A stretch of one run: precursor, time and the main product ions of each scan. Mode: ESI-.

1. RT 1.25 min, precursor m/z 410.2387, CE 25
410.2381: 999; 215.2318: 86; 154.7557: 49; 96.4987: 37; 109.3400: 36; 206.9158: 34; 134.2083: 31

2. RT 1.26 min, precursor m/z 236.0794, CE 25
103.9195: 999; 87.9245: 333; 168.0281: 332; 146.9382: 329; 236.0791: 288; 190.9286: 204; 123.9458: 194; 79.9386: 148; 106.9427: 130; 207.9782: 93; 215.9334: 89; 132.0487: 85; 104.9273: 82; 215.9124: 81; 126.9042: 74; 177.8613: 73; 147.1097: 66; 182.2339: 62; 166.1563: 56

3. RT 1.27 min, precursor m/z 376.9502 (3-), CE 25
157.0108: 999; 104.9533: 656; 112.9849: 561; 217.5469: 516; 178.9187: 455; 240.9638: 450; 386.5254: 398; 795.3720: 389; 129.9574: 379; 443.1719: 379; 238.8112: 377; 112.2159: 372; 231.6234: 368; 276.2921: 351; 76.7004: 348; 157.0470: 345

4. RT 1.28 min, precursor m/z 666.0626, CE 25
666.0616: 999; 215.1783: 57; 215.1595: 49; 518.7628: 41; 120.8637: 40; 547.4877: 40; 277.2406: 35

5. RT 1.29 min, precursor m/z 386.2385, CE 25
386.2383: 999; 112.9846: 63; 214.3501: 48; 175.3062: 32; 86.6198: 29

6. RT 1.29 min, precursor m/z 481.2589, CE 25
253.2176: 999; 481.2620: 604; 152.9952: 464; 214.2133: 290; 112.9854: 289; 277.1452: 223; 301.9059: 174; 301.2722: 106; 260.9677: 106; 417.8816: 101; 174.9579: 96; 78.9584: 94

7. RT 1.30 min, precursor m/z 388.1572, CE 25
388.1571: 999; 174.9556: 615; 249.7481: 207; 261.9312: 202; 115.9711: 186; 79.1094: 178

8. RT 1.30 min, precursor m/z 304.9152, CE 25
174.9559: 999; 146.9607: 168; 304.9153: 30

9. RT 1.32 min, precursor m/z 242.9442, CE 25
174.9559: 999; 146.9608: 268

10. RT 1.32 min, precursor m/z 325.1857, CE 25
325.1854: 999; 174.9558: 17; 189.0077: 14; 214.1664: 13; 188.9492: 8; 104.9525: 6; 144.9430: 5

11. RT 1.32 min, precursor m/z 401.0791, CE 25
331.1098: 999; 112.9851: 944; 357.0893: 659; 313.0996: 406; 214.7708: 206; 248.9061: 135; 301.9421: 126; 174.9559: 124; 118.8842: 94

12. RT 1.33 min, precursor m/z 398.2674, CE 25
283.2400: 999; 398.2667: 557; 96.0082: 490; 114.0190: 482; 131.0454: 252; 262.9372: 187; 392.9626: 158; 328.7053: 156; 189.9053: 153; 107.0548: 151; 153.9521: 141; 95.9486: 140; 142.0845: 132

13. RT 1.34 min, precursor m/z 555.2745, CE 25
327.2341: 999; 555.2704: 991; 216.1098: 688; 152.9956: 594; 545.9930: 430; 235.0762: 384; 167.1472: 362

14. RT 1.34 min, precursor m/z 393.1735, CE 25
325.1857: 999; 325.2284: 105; 174.9560: 88; 189.0067: 67; 104.9532: 60; 260.1108: 58; 99.0025: 55; 85.0525: 52; 95.0748: 51

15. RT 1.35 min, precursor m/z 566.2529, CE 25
301.2182: 999; 498.2690: 621; 294.8873: 318; 215.7986: 310; 278.9131: 290; 196.0385: 257; 480.9361: 240; 300.7368: 220; 117.8566: 200

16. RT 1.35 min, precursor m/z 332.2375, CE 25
112.9847: 999; 174.9561: 197; 264.0213: 165; 301.9429: 133; 180.9740: 119; 223.0287: 115

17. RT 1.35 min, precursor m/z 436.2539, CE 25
436.2520: 999; 216.2740: 257; 174.9563: 177; 164.9283: 159; 284.7644: 155; 267.9201: 123

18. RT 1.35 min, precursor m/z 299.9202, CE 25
187.9415: 999; 217.9382: 390

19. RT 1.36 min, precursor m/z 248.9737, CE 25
248.9740: 999; 112.9849: 727; 180.9122: 106; 180.9239: 46

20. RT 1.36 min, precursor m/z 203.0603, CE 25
161.0129: 999; 203.0606: 239; 156.9989: 145; 118.9656: 107; 114.9381: 84; 158.9974: 55

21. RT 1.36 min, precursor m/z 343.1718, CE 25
343.1714: 999; 211.1132: 262; 206.9165: 193; 119.0497: 146; 138.9280: 113; 146.9385: 107; 190.9296: 94; 174.9568: 81; 140.1591: 76; 219.2321: 74; 115.8523: 74; 206.9729: 73; 84.9947: 61

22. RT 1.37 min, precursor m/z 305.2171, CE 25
174.9559: 999; 146.9608: 178; 305.2166: 125

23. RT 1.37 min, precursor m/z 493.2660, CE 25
493.2622: 999; 288.9379: 184; 174.9560: 175; 96.9595: 88; 465.2456: 87; 76.9215: 77; 127.1455: 71; 116.0594: 69

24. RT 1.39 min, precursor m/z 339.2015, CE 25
339.2010: 999; 292.9113: 58; 288.9029: 43; 217.9549: 35; 120.0868: 27; 112.9840: 26

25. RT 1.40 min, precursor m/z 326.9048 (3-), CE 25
174.9560: 999; 146.9381: 614; 190.9281: 492; 102.9482: 131; 214.0173: 128; 283.2448: 113; 112.9859: 72; 146.9599: 64; 208.4825: 64; 384.3979: 60; 334.6723: 56; 259.0164: 55; 80.4014: 54; 237.5577: 53; 214.0372: 51; 224.8860: 49; 160.2494: 46

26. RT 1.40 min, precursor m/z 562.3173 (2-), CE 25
277.2178: 999; 502.2944: 992; 213.7399: 946; 950.0631: 257; 199.8057: 256; 491.2794: 244; 301.9497: 240; 850.1759: 233; 151.2954: 229; 361.0176: 226; 730.8822: 221; 343.7980: 215; 79.5673: 215; 210.8960: 212; 104.2311: 210; 176.7610: 204; 115.0130: 204

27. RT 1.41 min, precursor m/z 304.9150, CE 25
174.9559: 999; 146.9607: 185; 304.9160: 34

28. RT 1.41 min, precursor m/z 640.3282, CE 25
327.2342: 999; 580.3059: 741; 283.2442: 510; 270.0752: 315; 301.9053: 214; 628.5499: 200; 307.8562: 177; 210.0012: 163; 174.9540: 149

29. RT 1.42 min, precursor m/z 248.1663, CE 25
112.9849: 999; 220.1711: 440; 248.1655: 438; 202.0038: 339; 180.0659: 243; 180.9124: 185; 214.0789: 127; 146.9611: 92; 118.0505: 83; 202.0478: 79; 180.9249: 77; 180.9731: 53; 99.9452: 44; 203.9830: 40; 244.2749: 40; 128.9136: 38; 83.0372: 38; 99.9536: 38

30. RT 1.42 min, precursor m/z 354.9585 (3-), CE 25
218.9828: 999; 286.9702: 97; 215.9543: 77; 330.1292: 66; 804.2158: 65; 77.0515: 56; 386.7469: 56

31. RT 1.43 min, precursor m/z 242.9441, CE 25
174.9559: 999; 146.9607: 273

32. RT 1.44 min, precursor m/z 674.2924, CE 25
112.9850: 999; 528.3555: 71; 288.9359: 70; 217.9459: 65; 190.8186: 65; 183.9715: 64; 445.2333: 61

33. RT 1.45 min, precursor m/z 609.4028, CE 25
152.9965: 999; 327.2350: 852; 215.0232: 777; 301.9420: 591; 283.2431: 544; 517.8306: 465; 243.8681: 438; 196.0385: 435; 180.1045: 386

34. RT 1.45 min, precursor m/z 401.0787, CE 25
331.1096: 999; 112.9853: 775; 357.0891: 772; 313.0995: 496; 174.9566: 151; 345.6535: 123

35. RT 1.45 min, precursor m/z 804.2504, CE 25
174.9558: 999; 242.9440: 344; 301.9461: 282; 282.3138: 255; 484.0504: 236; 750.3665: 218; 215.0827: 198

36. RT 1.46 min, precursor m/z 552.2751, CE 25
327.2343: 999; 283.2442: 516; 224.0696: 216; 242.0446: 101; 140.0114: 92; 229.1968: 90; 242.0798: 54; 78.9582: 49; 196.0385: 44

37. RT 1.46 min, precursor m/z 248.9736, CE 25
248.9740: 999; 112.9849: 619; 180.9093: 104; 180.9233: 34; 180.9736: 21

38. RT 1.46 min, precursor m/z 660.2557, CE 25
524.2792: 999; 327.2345: 616; 283.2460: 201; 196.0386: 165; 214.0796: 126; 592.2543: 109; 214.0992: 87; 352.0190: 74; 112.9852: 67; 77.0095: 62

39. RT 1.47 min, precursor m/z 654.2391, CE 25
608.2325: 999; 298.0022: 392; 196.0378: 234; 304.9154: 178; 164.9268: 168; 90.9264: 116; 279.9922: 114

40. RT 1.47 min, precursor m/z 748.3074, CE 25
112.9850: 999; 379.3725: 123; 239.8172: 116; 271.0262: 110; 542.2344: 107

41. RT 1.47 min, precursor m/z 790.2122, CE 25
608.2316: 999; 725.5846: 630; 174.9554: 524; 379.9096: 504; 182.1565: 467; 112.9856: 465; 236.9174: 459

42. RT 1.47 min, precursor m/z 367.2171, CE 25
367.2181: 999; 214.8086: 100; 226.9030: 55; 162.1095: 49

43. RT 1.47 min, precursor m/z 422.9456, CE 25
218.9826: 999; 174.9558: 376; 124.9845: 212; 104.1922: 211; 215.5450: 198; 102.3503: 177

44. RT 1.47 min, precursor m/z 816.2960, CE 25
112.9850: 999; 698.7739: 210; 387.9501: 189; 566.9274: 189; 729.6733: 182; 75.9461: 173; 153.9088: 172

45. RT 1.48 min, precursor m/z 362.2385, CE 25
362.2385: 999; 158.9782: 82; 164.9267: 27; 294.8886: 24; 174.9555: 23; 160.1994: 17; 351.9296: 16

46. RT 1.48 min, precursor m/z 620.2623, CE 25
327.2346: 999; 283.2466: 528; 552.2740: 343; 242.0441: 176; 140.0113: 118; 115.0909: 102; 184.1570: 96

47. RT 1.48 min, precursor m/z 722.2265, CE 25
608.2305: 999; 457.1935: 250; 325.9987: 204; 174.9571: 133; 304.9393: 106; 112.9852: 105; 405.8283: 93; 365.8891: 91; 197.8523: 89; 538.0676: 89; 223.8258: 84

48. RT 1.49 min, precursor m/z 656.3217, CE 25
112.9849: 999; 301.9041: 153; 390.8915: 96; 145.8534: 90; 385.7746: 89

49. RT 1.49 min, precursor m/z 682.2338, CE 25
682.2334: 999; 112.9848: 892; 325.9979: 854; 608.2269: 587; 196.0373: 579; 174.9553: 448; 298.0038: 383; 607.6077: 314; 217.0415: 314

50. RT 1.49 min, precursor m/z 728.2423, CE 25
524.2800: 999; 327.2350: 381; 112.9847: 266; 592.2672: 200; 283.2444: 173; 174.9564: 169; 153.9484: 142; 217.9519: 139; 217.9315: 135; 428.2035: 124; 180.0504: 117

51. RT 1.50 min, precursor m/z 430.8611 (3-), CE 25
294.8880: 999; 158.9779: 409; 304.9160: 362; 265.7322: 338; 174.9566: 326; 278.9158: 324; 164.9273: 316; 183.9128: 284; 234.9229: 273; 217.2590: 272; 156.1070: 272; 312.3281: 266

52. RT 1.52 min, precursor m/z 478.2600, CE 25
253.2180: 999; 224.0696: 82

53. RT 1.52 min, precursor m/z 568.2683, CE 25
303.2340: 999; 500.2802: 395; 196.0382: 85; 259.2454: 76; 568.2644: 75; 215.0893: 70; 152.9957: 69; 215.0687: 65; 359.4425: 47; 546.1436: 43; 203.9017: 39; 333.3475: 39

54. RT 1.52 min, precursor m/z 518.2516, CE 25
253.2180: 999; 450.2654: 555; 472.2078: 212; 174.9567: 110; 215.8857: 86; 518.2519: 84; 196.0368: 77; 109.1464: 60; 377.2515: 60; 81.9439: 59

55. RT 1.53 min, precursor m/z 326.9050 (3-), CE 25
174.9560: 999; 146.9381: 862; 190.9279: 630; 283.2439: 239; 213.7593: 147; 213.7363: 138; 102.9475: 104; 323.0374: 94; 424.4908: 81; 719.0851: 80; 282.8505: 78; 378.7731: 77; 88.6117: 71; 115.9211: 70; 208.8947: 69; 181.8004: 69

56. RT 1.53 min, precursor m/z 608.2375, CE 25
608.2347: 999; 196.0379: 654; 279.9919: 151; 447.1685: 144; 164.9281: 135; 216.0318: 132; 216.0115: 129; 298.0032: 119; 470.0027: 101; 327.2344: 95; 351.7325: 95; 419.9845: 86

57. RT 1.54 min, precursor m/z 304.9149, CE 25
174.9559: 999; 146.9608: 170; 304.9147: 39

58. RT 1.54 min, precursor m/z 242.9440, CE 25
174.9559: 999; 146.9608: 278

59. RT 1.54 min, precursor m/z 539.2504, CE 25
479.2998: 999; 254.2215: 916; 253.2180: 577; 478.2971: 86; 224.0708: 84; 479.3770: 52; 493.2446: 45; 225.0728: 37; 192.0572: 35; 301.9471: 34; 174.8073: 31

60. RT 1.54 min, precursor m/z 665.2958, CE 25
597.3055: 999; 214.1180: 301; 152.9949: 125; 315.0505: 104; 92.8659: 82; 85.0348: 78

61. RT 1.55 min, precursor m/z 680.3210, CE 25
112.9850: 999; 408.8749: 362; 113.3969: 333; 114.2664: 304; 99.6837: 262

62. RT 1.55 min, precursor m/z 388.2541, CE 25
388.2542: 999; 174.9557: 14

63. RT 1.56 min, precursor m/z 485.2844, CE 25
485.2848: 999; 214.0853: 13

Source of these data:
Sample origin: Homo sapiens
Acquired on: ABI Sciex 6600 TripleTOF
Study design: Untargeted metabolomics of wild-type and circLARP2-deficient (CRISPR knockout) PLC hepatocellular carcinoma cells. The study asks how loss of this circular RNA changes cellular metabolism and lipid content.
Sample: genotype: wild type; material: Cultured cells; strain: PLC/PRF/5 (PLC) hepatocellular carcinoma cell line; chromatography: HILIC; ACQUITY UPLC BEH Amide (100 x 2.1mm,1.7um)
Data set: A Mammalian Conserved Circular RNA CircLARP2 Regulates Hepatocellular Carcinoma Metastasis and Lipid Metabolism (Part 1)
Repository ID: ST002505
